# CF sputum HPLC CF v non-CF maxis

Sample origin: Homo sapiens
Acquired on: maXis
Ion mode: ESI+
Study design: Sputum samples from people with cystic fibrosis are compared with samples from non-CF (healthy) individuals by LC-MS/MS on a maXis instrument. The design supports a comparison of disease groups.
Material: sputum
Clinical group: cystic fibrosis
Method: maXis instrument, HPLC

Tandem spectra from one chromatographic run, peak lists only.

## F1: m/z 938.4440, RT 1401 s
177.105(6),211.146(6),231.170(34),232.175(12),253.118(9),
310.214(15),310.271(6),311.223(5),312.155(6),334.175(7),
423.310(5),430.912(6),441.306(100),442.310(31),443.313(11),
444.313(4),471.196(7),540.369(7),541.392(5),555.199(6),
584.216(5),699.256(7),797.322(4)

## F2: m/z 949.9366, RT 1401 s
132.106(11),184.151(8),211.146(13),229.154(7),231.172(13),
232.179(5),274.096(7),310.222(5),441.304(100),442.308(24),
443.300(12),464.304(9),541.366(6),698.254(6),846.258(7),
904.340(7)

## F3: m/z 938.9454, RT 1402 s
132.101(5),203.098(5),211.139(6),231.171(34),232.172(13),
254.135(5),261.940(7),288.290(5),310.213(19),311.229(5),
312.169(5),423.297(4),424.293(4),441.230(7),441.306(100),
442.310(36),443.303(7),453.241(5),454.190(5),498.901(5),
524.311(5),540.372(9),583.248(9),699.308(4),797.338(3),
797.396(6)

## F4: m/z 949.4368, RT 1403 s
144.160(5),183.151(6),231.167(25),232.131(5),232.174(5),
253.116(4),254.123(5),310.214(14),344.258(5),366.203(6),
431.255(4),441.306(100),442.315(18),442.417(4),443.313(4),
443.361(5),454.202(5),584.248(7),681.230(5),785.405(5),
797.328(7),806.415(5)

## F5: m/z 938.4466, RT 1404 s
136.076(4),145.953(3),183.152(7),211.150(8),231.171(27),
232.174(10),253.116(3),261.175(4),289.017(3),310.212(16),
311.215(9),311.277(4),395.300(3),441.307(100),441.509(5),
442.313(36),442.495(3),443.309(3),503.124(3),540.375(6),
584.248(3),797.336(4),823.310(3),824.339(4)

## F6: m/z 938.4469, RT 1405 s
183.152(6),211.144(8),213.163(3),226.957(3),231.169(26),
232.177(6),270.991(3),282.217(3),310.210(8),340.147(3),
407.492(3),423.294(3),441.152(3),441.308(100),441.458(3),
442.236(3),442.313(24),443.311(4),472.189(3),540.369(5),
583.241(5),584.288(3),640.194(4),698.275(3),699.281(3),
755.311(3),872.852(3)

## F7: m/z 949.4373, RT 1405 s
132.101(4),136.074(4),183.148(5),211.144(8),226.959(4),
231.170(15),232.175(3),258.138(4),310.215(9),311.210(5),
313.804(4),389.181(4),441.306(100),442.307(18),443.309(11),
454.182(7),540.360(5),541.359(3),797.343(4),841.401(3)

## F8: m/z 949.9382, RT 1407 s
183.146(4),211.142(4),231.169(34),232.166(4),244.078(4),
268.966(5),274.086(4),302.975(5),310.206(13),311.225(5),
323.096(5),344.260(4),427.206(5),440.778(4),441.307(100),
442.309(27),444.325(3),463.276(4),476.171(4),540.379(7),
698.276(5),784.453(4),797.339(3),834.328(4),904.723(4),
946.192(5)

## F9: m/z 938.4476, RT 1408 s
142.817(4),185.164(4),211.147(6),213.156(5),231.171(31),
232.174(10),245.931(5),258.829(4),263.084(4),310.213(15),
310.264(4),313.167(4),409.273(8),423.045(4),424.307(3),
441.308(100),442.311(25),443.314(7),444.326(4),454.194(6),
541.387(4),583.242(4),797.337(4),873.218(4),874.380(3)

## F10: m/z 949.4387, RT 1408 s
132.099(5),211.145(5),231.171(16),232.171(12),258.004(5),
282.212(5),289.304(6),310.211(16),311.204(5),344.258(8),
424.261(5),441.307(100),442.309(35),444.312(5),454.189(4),
455.177(4),456.208(5),463.305(3),510.024(5),531.134(5),
540.373(3),541.364(5),583.235(4),844.252(5),872.866(5),
884.357(5)

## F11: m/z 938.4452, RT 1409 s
132.104(5),159.086(4),183.153(4),211.149(5),212.147(4),
229.160(4),231.172(15),232.171(8),288.280(4),310.215(11),
311.228(6),340.154(4),344.243(4),441.306(100),442.309(26),
443.318(6),540.374(4),583.241(3),656.387(5),708.787(4),
741.437(4),797.344(4)

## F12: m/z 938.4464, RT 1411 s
183.150(5),203.103(5),211.140(5),213.152(3),231.170(30),
232.180(6),283.166(7),310.208(16),312.833(5),344.257(8),
378.962(5),381.295(6),391.188(5),416.219(5),441.304(100),
442.311(28),443.306(10),452.183(5),454.192(4),778.234(5),
797.304(6),860.207(5)
